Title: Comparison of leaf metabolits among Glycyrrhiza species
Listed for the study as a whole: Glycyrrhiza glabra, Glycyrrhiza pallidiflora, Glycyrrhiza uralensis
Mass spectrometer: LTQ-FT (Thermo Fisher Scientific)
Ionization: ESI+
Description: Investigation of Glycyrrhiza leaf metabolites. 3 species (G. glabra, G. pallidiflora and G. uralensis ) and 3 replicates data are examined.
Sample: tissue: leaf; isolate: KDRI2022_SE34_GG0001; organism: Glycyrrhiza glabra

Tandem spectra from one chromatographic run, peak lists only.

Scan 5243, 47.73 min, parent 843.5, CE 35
**large (20-100%)** 533.3; 551.3
**small (0-20%)** 315.2; 439.3; 453.3; 534.3; 535.3; 549.3; 552.3; 681.6; 731.4; 745.4

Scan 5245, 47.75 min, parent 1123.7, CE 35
**large (20-100%)** 1065.6; 1105.7
**small (0-20%)** 863.5; 994.6; 1037.6; 1066.6; 1095.8

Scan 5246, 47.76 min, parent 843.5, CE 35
**large (20-100%)** 533.3; 551.3
**small (0-20%)** 439.3; 453.3; 534.4; 535.4; 549.3; 681.6; 731.4; 745.4

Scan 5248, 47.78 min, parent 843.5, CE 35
**large (20-100%)** 533.3; 551.3
**small (0-20%)** 315.3; 439.3; 453.2; 534.3; 535.3; 549.4; 552.2; 681.5; 731.4; 745.4

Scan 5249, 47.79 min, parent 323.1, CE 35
**large (20-100%)** 267.1

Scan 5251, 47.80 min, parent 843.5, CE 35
**large (20-100%)** 533.3; 551.3
**small (0-20%)** 439.3; 453.2; 534.3; 535.4; 549.3; 552.3; 681.5; 731.4; 745.4

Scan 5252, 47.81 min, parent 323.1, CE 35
**large (20-100%)** 267.1

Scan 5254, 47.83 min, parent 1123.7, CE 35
**large (20-100%)** 1065.6; 1105.7
**small (0-20%)** 863.5; 994.6; 1037.6; 1066.6; 1095.6

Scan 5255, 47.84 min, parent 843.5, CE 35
**large (20-100%)** 533.3; 535.3; 549.3; 551.3
**small (0-20%)** 315.2; 439.2; 453.3; 465.3; 469.3; 681.5; 731.4; 745.4; 773.4

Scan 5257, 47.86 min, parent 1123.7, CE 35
**large (20-100%)** 1065.6; 1105.7
**small (0-20%)** 863.6; 994.6; 1037.6; 1066.6; 1095.6

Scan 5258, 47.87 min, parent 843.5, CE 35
**large (20-100%)** 533.3; 535.3; 549.3; 551.3
**small (0-20%)** 439.4; 453.3; 465.3; 536.4; 681.5; 705.4; 731.5; 745.4; 773.4

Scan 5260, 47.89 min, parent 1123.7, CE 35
**large (20-100%)** 1065.6; 1105.7
**small (0-20%)** 863.5; 994.6; 1037.6; 1066.6; 1095.6

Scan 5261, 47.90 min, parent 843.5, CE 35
**large (20-100%)** 533.3; 535.3; 549.3; 551.3
**small (0-20%)** 439.2; 453.4; 465.3; 536.3; 663.5; 681.4; 705.4; 731.3; 745.4; 773.4

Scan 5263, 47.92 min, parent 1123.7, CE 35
**large (20-100%)** 1065.6; 1105.7
**small (0-20%)** 863.6; 994.6; 1037.6; 1066.7; 1095.6

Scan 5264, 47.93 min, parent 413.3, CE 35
**large (20-100%)** 261.1
**small (0-20%)** 395.4

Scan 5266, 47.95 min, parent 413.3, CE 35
**large (20-100%)** 261.2
**small (0-20%)** 395.2

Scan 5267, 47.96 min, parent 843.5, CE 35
**large (20-100%)** 535.3; 549.3; 551.3
**small (0-20%)** 453.2; 465.4; 533.3; 677.4; 681.4; 705.3; 731.5; 745.4; 773.4

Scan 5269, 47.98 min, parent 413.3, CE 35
**large (20-100%)** 261.2
**small (0-20%)** 395.3

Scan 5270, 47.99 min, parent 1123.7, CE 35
**large (20-100%)** 1065.6; 1105.7
**small (0-20%)** 863.5; 994.6; 1037.6; 1066.7; 1095.7

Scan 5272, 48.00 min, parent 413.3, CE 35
**large (20-100%)** 261.2
**small (0-20%)** 395.3

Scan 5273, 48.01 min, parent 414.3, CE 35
**large (20-100%)** 261.2; 262.2
**small (0-20%)** 396.3

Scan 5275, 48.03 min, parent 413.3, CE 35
**large (20-100%)** 261.2
**small (0-20%)** 395.3

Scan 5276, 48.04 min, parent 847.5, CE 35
**large (20-100%)** 519.3; 569.3
**small (0-20%)** 351.2; 520.4; 535.3; 537.4; 551.3; 553.4; 685.5; 691.4; 749.5; 777.5; 829.5

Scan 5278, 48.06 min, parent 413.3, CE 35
**large (20-100%)** 261.2
**small (0-20%)** 263.3; 395.4

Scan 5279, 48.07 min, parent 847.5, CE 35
**large (20-100%)** 519.3; 569.3
**small (0-20%)** 351.3; 413.3; 520.2; 535.3; 537.4; 551.3; 553.4; 685.4; 691.4; 749.6; 777.4

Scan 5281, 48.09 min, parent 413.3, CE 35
**large (20-100%)** 261.2
**small (0-20%)** 263.2; 395.3

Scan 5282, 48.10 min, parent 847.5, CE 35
**large (20-100%)** 519.3; 569.3
**small (0-20%)** 351.3; 520.3; 535.3; 537.4; 551.3; 552.5; 553.4; 685.6; 691.5; 749.6; 777.5; 829.4

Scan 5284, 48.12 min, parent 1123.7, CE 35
**large (20-100%)** 1065.6; 1105.6
**small (0-20%)** 863.5; 994.5; 1037.7; 1066.7; 1095.6

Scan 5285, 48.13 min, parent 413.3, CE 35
**large (20-100%)** 261.2
**small (0-20%)** 263.2; 329.4; 395.4

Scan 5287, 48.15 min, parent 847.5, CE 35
**large (20-100%)** 519.3; 569.3
**small (0-20%)** 351.3; 499.2; 520.4; 535.3; 536.9; 537.5; 551.3; 553.4; 685.3; 691.5; 749.6; 777.4

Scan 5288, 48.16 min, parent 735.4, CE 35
**large (20-100%)** 281.1; 661.2; 717.2
**small (0-20%)** 297.2; 365.2; 557.3; 591.2; 593.2; 605.3; 621.3; 623.3; 649.3; 667.2; 679.1

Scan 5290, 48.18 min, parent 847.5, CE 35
**large (20-100%)** 519.3; 569.3
**small (0-20%)** 351.3; 453.3; 499.3; 520.3; 535.3; 537.4; 551.3; 553.4; 685.5; 691.4; 749.5; 777.4

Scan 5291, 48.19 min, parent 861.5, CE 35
**large (20-100%)** 775.3
**small (0-20%)** 551.3; 677.4; 689.4; 705.4; 745.4; 757.4; 763.5; 843.5

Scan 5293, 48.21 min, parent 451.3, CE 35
**large (20-100%)** 395.2
**small (0-20%)** 205.2; 259.2; 325.1; 327.2; 339.2; 353.2; 383.2; 409.2

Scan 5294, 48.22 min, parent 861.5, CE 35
**large (20-100%)** 775.4
**small (0-20%)** 551.4; 677.4; 689.4; 705.4; 745.4; 757.4; 763.4; 825.6; 843.5

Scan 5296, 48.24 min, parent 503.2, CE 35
**large (20-100%)** 434.2; 435.3; 461.2
**small (0-20%)** 255.2; 363.2; 364.2; 365.3; 389.3; 445.2; 459.2; 462.3; 471.2; 473.4; 488.3

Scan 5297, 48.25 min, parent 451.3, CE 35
**large (20-100%)** 395.2
**small (0-20%)** 205.2; 221.1; 259.3; 327.3; 339.2; 353.2; 383.2; 409.2

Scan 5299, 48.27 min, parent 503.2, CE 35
**large (20-100%)** 364.3; 434.1; 435.3; 445.3; 461.3
**small (0-20%)** 254.7; 255.3; 363.3; 389.3; 427.5; 446.3; 462.3; 471.2; 488.2

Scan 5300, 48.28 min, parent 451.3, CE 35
**large (20-100%)** 395.2
**small (0-20%)** 205.2; 259.2; 325.2; 327.2; 339.2; 353.2; 383.3; 409.2

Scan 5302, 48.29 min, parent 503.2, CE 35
**large (20-100%)** 434.2; 435.2; 445.2; 461.2
**small (0-20%)** 255.1; 363.3; 364.2; 389.2; 427.3; 446.3; 462.3; 471.2; 473.4; 488.4

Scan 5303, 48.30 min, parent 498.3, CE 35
**large (20-100%)** 383.2; 425.1; 481.2
**small (0-20%)** 357.0; 369.2; 393.1; 413.2; 439.2

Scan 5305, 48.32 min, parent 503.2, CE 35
**large (20-100%)** 445.3; 461.2
**small (0-20%)** 255.1; 405.2; 427.3; 428.2; 433.2; 434.3; 435.3; 459.1; 462.3; 471.3; 473.3; 488.3

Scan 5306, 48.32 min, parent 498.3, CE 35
**large (20-100%)** 383.1; 425.0; 481.1
**small (0-20%)** 327.3; 357.1; 369.1; 381.3; 393.2; 413.1; 439.2

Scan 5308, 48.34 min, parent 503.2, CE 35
**large (20-100%)** 445.3; 461.3
**small (0-20%)** 255.1; 256.2; 363.7; 405.1; 427.3; 429.4; 434.4; 435.3; 446.3; 462.3; 471.1; 488.2

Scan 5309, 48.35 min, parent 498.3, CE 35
**large (20-100%)** 383.1; 425.1; 481.2
**small (0-20%)** 357.1; 369.1; 393.2; 413.2; 439.2

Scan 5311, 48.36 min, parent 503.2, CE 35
**large (20-100%)** 445.3; 461.3
**small (0-20%)** 255.1; 428.2; 429.2; 433.2; 434.5; 435.3; 446.1; 462.3; 470.2; 471.3; 473.3; 488.3

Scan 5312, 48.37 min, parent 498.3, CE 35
**large (20-100%)** 383.2; 425.0; 481.2
**small (0-20%)** 357.1; 369.1; 393.2; 413.1; 439.2

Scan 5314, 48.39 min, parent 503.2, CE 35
**large (20-100%)** 445.2; 461.2
**small (0-20%)** 255.1; 283.2; 364.2; 405.3; 428.6; 434.2; 435.3; 459.1; 462.2; 471.3; 472.7; 488.1

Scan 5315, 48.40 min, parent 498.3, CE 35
**large (20-100%)** 383.2; 425.1; 481.2
**small (0-20%)** 357.1; 369.2; 393.2; 413.1; 439.1

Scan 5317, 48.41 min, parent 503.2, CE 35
**large (20-100%)** 461.3
**small (0-20%)** 255.1; 405.2; 427.1; 433.2; 434.2; 435.3; 445.1; 459.3; 462.3; 471.4; 473.3; 488.3; 489.4

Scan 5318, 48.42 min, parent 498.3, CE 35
**large (20-100%)** 383.2; 425.1; 481.1
**small (0-20%)** 357.1; 369.0; 393.2; 413.2; 439.2

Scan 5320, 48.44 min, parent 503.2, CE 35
**large (20-100%)** 461.2
**small (0-20%)** 255.1; 393.1; 427.5; 429.4; 433.2; 434.2; 435.3; 445.3; 462.2; 471.3; 473.1; 488.3

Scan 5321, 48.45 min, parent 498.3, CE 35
**large (20-100%)** 383.2; 425.1; 481.2
**small (0-20%)** 357.1; 369.1; 393.2; 413.2; 439.2

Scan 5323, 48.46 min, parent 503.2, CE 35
**large (20-100%)** 255.0; 461.3
**small (0-20%)** 405.3; 427.3; 428.2; 434.2; 435.3; 445.3; 447.4; 462.1; 471.3; 473.3; 488.1

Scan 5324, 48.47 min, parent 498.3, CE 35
**large (20-100%)** 383.2; 425.1; 481.2
**small (0-20%)** 357.0; 369.1; 393.1; 413.2; 439.1

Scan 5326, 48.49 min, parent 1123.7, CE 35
**large (20-100%)** 1065.6; 1105.7
**small (0-20%)** 863.5; 994.6; 1037.6; 1066.6; 1095.6

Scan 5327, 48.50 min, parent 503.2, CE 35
**large (20-100%)** 255.1; 445.1; 461.3
**small (0-20%)** 405.4; 429.4; 433.4; 434.3; 435.3; 446.4; 447.3; 459.2; 462.3; 471.3; 488.1

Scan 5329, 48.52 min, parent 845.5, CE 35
**large (20-100%)** 759.4; 827.5
**small (0-20%)** 535.3; 551.3; 683.5; 689.4; 707.4; 729.5; 747.4; 775.5; 776.4

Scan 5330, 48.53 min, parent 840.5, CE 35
**large (20-100%)** 533.3; 549.3
**small (0-20%)** 448.2; 679.5; 785.0; 822.5; 823.4

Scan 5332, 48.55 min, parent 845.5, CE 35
**large (20-100%)** 759.4; 827.5
**small (0-20%)** 535.3; 551.3; 683.5; 689.4; 707.4; 729.4; 747.4; 775.4; 776.5
